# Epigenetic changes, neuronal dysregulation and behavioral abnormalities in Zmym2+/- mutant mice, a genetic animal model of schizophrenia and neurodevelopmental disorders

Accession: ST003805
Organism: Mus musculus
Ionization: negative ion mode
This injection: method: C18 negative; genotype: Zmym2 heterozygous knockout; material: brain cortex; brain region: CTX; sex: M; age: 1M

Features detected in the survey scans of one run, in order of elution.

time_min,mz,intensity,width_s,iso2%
14.50,361.191,3.2e5,5,-
14.50,136.891,1.9e6,3,-
14.50,131.036,7.5e5,1,-
14.50,115.004,4.6e5,23,-
14.51,629.454,2.1e6,4,10
14.51,75.809,6.1e5,4,-
14.51,339.209,1.6e6,3,27
14.51,161.913,1.3e6,5,-
14.51,118.927,8.6e5,5,-
14.51,138.970,6.4e5,15,-
14.51,259.243,3.9e5,3,-
14.51,140.986,3.9e5,5,-
14.51,401.163,3.8e5,2,-
14.51,90.009,3.4e5,3,-
14.52,118.918,3.5e5,28,-
14.53,107.036,2.0e6,3,-
14.53,145.052,9.8e5,2,-
14.53,121.052,6.5e5,2,-
14.53,109.041,5.4e5,2,-
14.53,92.025,5.3e5,2,-
14.53,163.062,4.6e5,2,-
14.53,133.052,4.6e5,2,-
14.53,96.960,1.5e6,7,-
14.53,135.895,1.0e6,4,-
14.53,132.900,5.1e5,4,-
14.53,443.150,4.0e5,5,-
14.53,137.892,3.3e5,4,-
14.53,130.998,3.1e5,5,-
14.54,115.921,1.1e6,5,-
14.54,157.052,4.0e5,3,-
14.55,385.235,4.7e5,3,-
14.56,107.036,2.3e6,1,-
14.56,83.025,2.0e6,1,-
14.56,145.052,1.2e6,1,-
14.56,133.052,8.4e5,1,-
14.56,109.041,8.0e5,1,-
14.56,92.025,7.3e5,1,-
14.56,118.041,4.5e5,1,-
14.56,110.036,3.7e5,2,-
14.56,90.009,3.7e5,1,-
